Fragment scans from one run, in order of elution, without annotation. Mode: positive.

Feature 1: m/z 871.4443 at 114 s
690.3793	330
668.3524	324
667.3498	397
666.3420	851
393.2105	510
315.1718	298
314.1698	999
217.1188	437
202.0822	367
155.0829	224

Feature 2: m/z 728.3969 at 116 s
514.2860	362
341.1602	235
340.1609	512
314.1496	312
299.1695	253
284.1210	385
261.1557	519
257.1235	322
186.0891	999
169.0612	267

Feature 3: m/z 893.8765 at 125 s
499.2902	86
498.2860	218
481.2778	111
480.2767	372
478.2585	68
464.2699	78
463.2698	287
462.2664	999
338.2563	60
337.2526	226

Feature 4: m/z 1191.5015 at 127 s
1032.5930	104
1013.5807	124
516.2969	169
499.2928	169
498.2870	666
481.2799	203
480.2766	769
463.2687	247
462.2663	999
337.2530	117

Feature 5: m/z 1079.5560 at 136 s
595.3408	70
594.3351	248
593.3312	785
592.3195	388
591.3163	999
468.2493	47
467.2392	55
462.2651	41
344.1705	54
343.1652	146

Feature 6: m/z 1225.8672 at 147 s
391.2842	112
374.2777	197
373.2746	999
356.2665	104
355.2639	452
337.2527	46

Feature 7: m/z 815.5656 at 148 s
407.2787	180
389.2689	433
374.2768	132
373.2738	664
371.2585	476
356.2668	180
355.2638	999
354.2512	195
353.2482	920
335.2372	177

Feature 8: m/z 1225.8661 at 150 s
817.5789	123
407.2789	176
392.2872	212
391.2844	874
389.2683	149
374.2771	234
373.2742	999
356.2668	115
355.2636	520
353.2473	104

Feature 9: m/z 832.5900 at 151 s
408.2812	280
407.2781	926
391.2824	261
390.2704	311
389.2681	999
373.2730	476
371.2575	816
355.2619	379
354.2502	274
353.2470	979

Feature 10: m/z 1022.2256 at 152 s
817.5779	42
392.2867	164
391.2841	608
374.2771	216
373.2743	999
356.2663	153
355.2639	642
337.2527	65

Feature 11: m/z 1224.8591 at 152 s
817.5792	110
407.2786	135
392.2873	182
391.2844	843
389.2680	122
374.2770	219
373.2742	999
371.2579	75
356.2662	115
355.2636	491

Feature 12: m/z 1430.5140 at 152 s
818.5823	128
817.5781	206
407.2780	180
392.2864	271
391.2838	999
389.2677	115
374.2765	258
373.2737	978
356.2657	110
355.2629	371

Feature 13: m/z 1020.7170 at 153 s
407.2788	189
392.2872	148
391.2840	574
389.2686	137
374.2773	231
373.2738	999
371.2592	78
356.2667	157
355.2635	683
337.2531	96

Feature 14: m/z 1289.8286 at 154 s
407.2792	403
392.2885	295
391.2838	837
389.2670	315
374.2790	254
373.2736	999
371.2579	154
357.2778	202
355.2632	450
353.2467	135

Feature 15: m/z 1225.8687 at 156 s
818.5839	90
817.5810	223
799.5701	53
391.2843	67
374.2781	365
373.2754	999
356.2672	62
355.2643	297

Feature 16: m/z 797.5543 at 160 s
389.2688	135
374.2765	106
373.2727	486
371.2563	155
357.2751	52
356.2664	223
355.2634	999
353.2473	175
337.2523	72
335.2359	55

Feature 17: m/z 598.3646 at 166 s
304.1734	47
303.1706	113
181.1061	187
180.1031	999

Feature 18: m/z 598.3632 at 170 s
304.1728	58
303.1703	112
182.1087	47
181.1058	240
180.1030	999
124.0767	48

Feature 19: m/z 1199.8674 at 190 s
808.5775	74
807.5707	150
434.2951	60
433.2925	221
416.2851	227
415.2821	999

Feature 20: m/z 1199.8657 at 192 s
808.5746	61
807.5717	140
434.2951	57
433.2929	209
416.2854	251
415.2823	999

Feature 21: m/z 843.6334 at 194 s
417.3264	72
416.3241	224
415.3199	999
413.3033	61
398.3121	123
397.3095	360
379.2982	43
358.2806	111
357.2783	330

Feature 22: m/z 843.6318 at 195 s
417.3310	49
416.3250	339
415.3209	999
398.3144	160
397.3088	550
358.2825	89
357.2788	356
355.2669	48
339.2682	44
243.2129	42

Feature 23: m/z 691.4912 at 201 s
358.2817	303
357.2789	999
339.2702	81
299.1997	167
253.1939	126
221.1561	57
215.1817	92
195.1371	100
161.1344	77
135.1192	68

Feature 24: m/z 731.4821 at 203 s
415.2865	133
413.2668	210
401.3441	124
341.2042	84
340.1964	260
339.1933	999
323.1845	70
322.1871	189
321.1808	739
184.0773	87

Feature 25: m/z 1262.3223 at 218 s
1015.6612	145
1014.6568	227
1013.6509	189
544.3389	140
519.3203	284
518.3223	999
496.3451	309
459.2460	262
184.0739	137
104.1076	347

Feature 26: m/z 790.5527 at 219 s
520.3320	54
519.3234	240
518.3201	999
460.2509	241
459.2489	879
313.2729	57
184.0746	85
146.9803	78
104.1066	390

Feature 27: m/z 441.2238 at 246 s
441.2241	999
383.1854	45
217.0489	45
201.1621	57
166.0947	41
165.0952	100
152.0925	44
149.1330	45
145.1012	43
133.0984	45

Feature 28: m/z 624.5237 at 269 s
622.0283	912
558.0168	42
540.0049	129
477.9887	57
324.2586	187
323.2559	999

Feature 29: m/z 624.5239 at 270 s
622.0276	999
558.0154	48
540.0058	128
477.9879	56
393.9698	42
324.2594	110
323.2559	476

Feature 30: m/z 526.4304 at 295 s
327.2008	210
282.2839	85
184.0745	999
181.0322	81
177.1158	154
163.0217	98
134.0846	81
133.0862	320
89.0548	80
86.0984	119

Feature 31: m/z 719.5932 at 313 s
538.5052	42
337.3083	44
337.2623	110
336.2570	174
335.2553	999
335.2027	79
185.0733	44
184.0747	286
133.0846	46

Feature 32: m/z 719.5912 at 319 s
657.5092	82
446.2675	93
375.1608	67
337.2755	152
336.2580	349
335.2551	999
184.0735	672
143.0153	72
135.1163	74
111.0820	82

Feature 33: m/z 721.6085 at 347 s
339.2768	47
338.2746	269
337.2711	999
184.0743	305

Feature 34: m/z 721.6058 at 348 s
339.2770	47
338.2738	246
337.2718	999
184.0725	329

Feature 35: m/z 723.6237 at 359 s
414.2886	58
407.3263	72
340.2895	155
340.1876	49
339.2865	999
337.2716	199
185.0762	54
184.0733	649
173.1383	55
124.9969	85

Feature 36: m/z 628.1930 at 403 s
373.0790	236
359.0287	293
356.0715	258
355.0687	999
303.0208	240
299.0598	810
286.0157	352
285.0109	415
225.0403	285
223.0639	301

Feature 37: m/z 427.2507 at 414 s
427.2503	378
247.0131	999
232.9974	810
231.0156	394
229.0021	478
214.9874	375
213.0069	331
197.0130	517
194.9960	350
179.0021	397

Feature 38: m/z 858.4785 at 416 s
573.3002	118
479.1771	93
428.2521	214
427.2489	999
413.2172	146
249.1854	93
147.0701	179
133.0651	126
120.0902	131
119.0861	649

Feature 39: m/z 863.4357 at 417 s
863.4366	999
430.2471	103
429.2493	110
428.2699	238
428.2405	124
427.2549	131
184.0724	115
133.0064	92
127.0406	87
119.0853	115

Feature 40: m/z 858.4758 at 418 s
842.4518	121
429.2486	195
428.2529	264
427.2524	786
414.2212	121
361.1687	110
135.0791	110
133.0677	137
120.0893	152
119.0878	999

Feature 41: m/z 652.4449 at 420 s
437.3055	107
436.3043	376
435.2983	909
265.2742	105
264.2672	74
219.1592	175
218.1545	999
184.0788	105
178.1262	155
139.1059	76

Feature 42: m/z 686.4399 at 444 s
686.4420	999
563.3674	181
523.4794	152
447.2583	163
400.2640	167
313.2721	174
283.2785	229
282.2843	159
250.2524	137
97.0661	144

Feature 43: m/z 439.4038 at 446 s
439.4017	999
109.0763	106

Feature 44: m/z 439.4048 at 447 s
439.4060	999
411.3875	34
179.1106	49
162.1256	42
122.0990	42
109.0721	58
95.0636	45

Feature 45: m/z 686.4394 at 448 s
686.4400	999
679.4661	74
621.4275	116
563.3647	96
523.4872	74
505.3464	109
496.3247	75
447.2975	77
118.0988	95
117.0914	104

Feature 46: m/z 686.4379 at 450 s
686.4376	999
621.4258	65
505.3405	110
496.8297	53
447.2890	128
438.2846	58
429.3004	59
389.2507	64
380.2583	57
117.0885	56

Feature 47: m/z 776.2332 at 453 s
361.0242	244
359.0273	320
356.0674	290
355.0710	999
341.0194	286
303.0247	209
299.0613	486
297.0822	244
225.0468	290
223.0635	400

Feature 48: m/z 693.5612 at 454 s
693.5624	999
691.5543	95
647.4780	89
623.5464	138
560.5045	103
371.2405	97
363.2556	95
353.2661	135
184.0725	108
131.0706	89

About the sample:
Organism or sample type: Mus musculus
MS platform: impact
Study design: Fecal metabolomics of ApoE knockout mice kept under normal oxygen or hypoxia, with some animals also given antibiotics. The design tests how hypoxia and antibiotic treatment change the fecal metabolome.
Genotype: ApoE knockout
Material: feces
Data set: ApoE-Knockout Mice Hypoxia Antibiotics
Repository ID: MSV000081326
